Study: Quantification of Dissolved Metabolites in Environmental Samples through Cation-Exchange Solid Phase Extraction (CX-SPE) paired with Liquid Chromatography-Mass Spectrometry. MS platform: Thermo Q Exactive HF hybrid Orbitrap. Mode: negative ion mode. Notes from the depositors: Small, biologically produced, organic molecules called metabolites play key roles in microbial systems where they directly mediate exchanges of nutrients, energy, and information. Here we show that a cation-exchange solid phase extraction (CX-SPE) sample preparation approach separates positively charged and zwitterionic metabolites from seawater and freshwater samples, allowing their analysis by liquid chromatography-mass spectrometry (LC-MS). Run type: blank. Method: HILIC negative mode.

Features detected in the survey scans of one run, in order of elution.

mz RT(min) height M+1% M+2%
139.006 12.18 1.6e5 - -
207.992 12.18 8.7e4 - -
216.922 12.20 6.0e4 - -
112.998 12.20 5.6e4 - -
199.018 12.23 3.4e5 8 -
242.997 12.25 7.6e4 - -
61.010 12.25 4.2e4 - -
428.851 12.26 5.5e4 - -
61.003 12.26 5.3e4 - -
115.029 12.26 4.9e4 - -
124.001 12.26 4.5e4 - -
237.090 12.28 4.4e4 - -
161.045 12.31 1.6e5 - -
114.935 12.31 1.1e5 - -
234.933 12.31 9.2e4 - -
199.007 12.31 6.6e4 - -
137.002 12.31 5.4e4 - -
137.024 12.31 4.4e4 - -
132.029 12.33 1.7e5 - -
94.004 12.33 6.8e4 - -
155.036 12.33 4.7e4 - -
329.125 12.33 4.7e4 - -
203.999 12.34 8.9e4 - -
227.636 12.34 4.5e4 - -
110.984 12.34 4.4e4 - -
212.018 12.36 5.5e4 - -
255.101 12.36 4.3e4 - -
184.020 12.38 1.8e5 - -
115.039 12.38 1.1e5 - -
114.506 12.38 6.7e4 - -
94.963 12.38 4.9e4 - -
402.984 12.38 4.4e4 - -
189.040 12.39 6.8e4 - -
159.029 12.41 2.5e5 - -
149.024 12.41 6.6e4 - -
251.000 12.41 4.9e4 - -
193.014 12.43 1.7e5 - -
61.027 12.43 4.5e4 - -
148.016 12.43 4.5e4 - -
61.027 12.44 5.7e4 - -
145.967 12.48 1.2e5 - -
113.023 12.48 4.5e4 - -
80.974 12.49 5.0e4 - -
181.014 12.52 3.6e5 - -
61.017 12.52 1.1e5 - -
269.013 12.56 5.0e4 - -
166.014 12.57 5.5e4 - -
195.992 12.59 5.6e4 - -
94.997 12.59 4.7e4 - -
227.002 12.66 8.1e4 - -
374.129 12.66 4.6e4 - -
388.124 12.66 4.3e4 - -
389.127 12.67 2.6e5 - -
375.132 12.67 2.6e5 - -
242.997 12.67 2.0e5 - -
416.146 12.67 1.9e5 - -
114.935 12.67 1.2e5 - -
61.017 12.67 1.2e5 - -
481.097 12.67 9.0e4 - -
397.114 12.67 8.4e4 - -
503.079 12.67 5.6e4 - -
391.124 12.69 1.0e5 - -
399.155 12.70 5.0e4 - -
197.999 12.70 4.8e4 - -
120.994 12.74 8.8e4 - -
226.995 12.74 4.4e4 - -
125.899 12.75 7.9e4 - -
177.040 12.79 1.2e5 - -
61.998 12.79 6.8e4 - -
61.027 12.79 5.1e4 - -
129.018 12.80 7.2e4 - -
223.074 12.82 4.6e4 - -
202.018 12.86 1.6e5 14 -
102.027 12.86 9.7e4 - -
120.037 12.87 1.0e5 - -
61.017 12.89 9.0e4 - -
246.898 12.89 5.3e4 - -
112.998 12.89 5.2e4 - -
175.024 12.90 1.3e5 - -
192.998 12.90 7.6e4 - -
170.009 12.90 4.4e4 - -
242.105 12.90 4.3e4 - -
232.991 12.90 4.2e4 - -
115.039 12.92 8.0e4 - -
101.980 12.92 5.0e4 - -
143.026 12.92 4.8e4 - -
114.935 12.94 1.1e5 - -
228.981 12.94 7.5e4 - -
122.035 12.95 2.4e5 - -
144.975 12.97 1.6e5 - -
141.001 12.99 9.6e4 - -
122.035 13.02 2.2e5 - -
182.009 13.04 7.3e4 - -
95.975 13.05 6.1e4 - -
122.024 13.05 4.3e4 - -
166.957 13.07 1.9e5 - -
145.014 13.07 1.3e5 - -
61.036 13.07 6.2e4 - -
118.951 13.07 5.1e4 - -
212.874 13.07 4.3e4 - -
139.006 13.09 1.4e5 - -
244.906 13.09 1.2e5 - -
310.879 13.14 9.3e4 - -
135.019 13.14 4.6e4 - -
122.035 13.15 3.3e5 - -
125.899 13.15 8.0e4 - -
196.063 13.15 7.4e4 - -
142.040 13.15 6.7e4 - -
104.024 13.15 6.2e4 - -
151.062 13.15 6.0e4 - -
224.094 13.15 4.8e4 - -
219.089 13.15 4.5e4 - -
176.057 13.15 4.4e4 - -
93.008 13.17 1.7e5 - -
237.090 13.17 4.2e4 - -
204.913 13.20 1.2e5 - -
212.019 13.20 5.7e4 - -
61.027 13.20 4.7e4 - -
216.981 13.20 4.2e4 - -
191.020 13.22 6.8e4 - -
417.976 13.25 5.4e4 - -
350.871 13.27 6.3e4 - -
320.896 13.27 4.2e4 - -
167.001 13.32 6.2e4 - -
103.003 13.33 3.4e5 - -
80.916 13.33 8.5e4 - -
61.017 13.35 1.3e5 - -
61.027 13.38 6.0e4 - -
61.005 13.38 4.2e4 - -
194.906 13.40 3.0e5 - -
121.044 13.40 1.3e5 - -
117.928 13.40 7.9e4 - -
195.906 13.40 5.1e4 - -
268.925 13.43 9.4e4 - -
294.904 13.45 3.1e5 - -
61.997 13.45 2.2e5 - -
163.024 13.45 2.0e5 - -
400.869 13.45 1.7e5 - -
440.862 13.45 7.5e4 - -
115.003 13.47 2.3e5 - -
89.023 13.47 9.6e4 - -
166.022 13.47 9.4e4 - -
191.094 13.47 7.4e4 - -
286.891 13.47 4.9e4 - -
237.090 13.48 5.7e4 - -
173.035 13.51 5.2e4 - -
114.935 13.53 1.0e5 - -
193.035 13.53 4.7e4 - -
212.874 13.53 4.3e4 - -
228.982 13.56 1.0e5 - -
201.990 13.56 4.5e4 - -
137.024 13.56 4.3e4 - -
78.918 13.58 6.3e4 - -
194.997 13.58 5.5e4 - -
181.014 13.60 2.1e5 - -
245.013 13.63 9.1e4 - -
61.003 13.63 6.7e4 - -
61.027 13.63 4.9e4 - -
134.017 13.65 1.3e5 - -
116.959 13.66 7.4e4 - -
107.986 13.68 1.3e5 - -
176.046 13.68 5.5e4 - -
171.983 13.68 5.1e4 - -
188.094 13.68 4.4e4 - -
216.981 13.70 9.8e4 - -
416.843 13.70 5.6e4 - -
212.132 13.70 5.0e4 - -
138.941 13.70 4.6e4 - -
506.833 13.71 5.3e4 - -
139.006 13.74 1.2e5 - -
195.992 13.74 5.0e4 - -
334.897 13.76 2.4e5 - -
114.935 13.76 1.0e5 - -
61.027 13.79 4.7e4 - -
134.864 13.81 5.8e4 - -
61.010 13.81 4.2e4 - -
215.002 13.88 2.0e5 - -
170.004 13.88 9.8e4 - -
117.020 13.88 4.3e4 - -
122.035 13.89 2.9e5 - -
117.045 13.89 4.3e4 - -
119.024 13.91 1.3e5 - -
158.047 13.91 1.1e5 - -
204.089 13.91 7.2e4 - -
115.029 13.91 4.8e4 - -
242.105 13.91 4.3e4 - -
226.995 13.94 1.2e5 - -
115.050 13.94 4.2e4 - -
281.052 13.96 7.3e4 - -
183.491 13.99 1.1e5 - -
212.134 14.01 4.2e4 - -
222.969 14.03 6.9e4 - -
262.961 14.03 5.2e4 - -
99.989 14.04 3.5e5 - -
122.035 14.06 3.2e5 - -
155.988 14.06 1.9e5 9 -
104.024 14.06 7.0e4 - -
197.999 14.06 6.8e4 - -
178.062 14.06 6.1e4 - -
193.073 14.06 5.9e4 - -
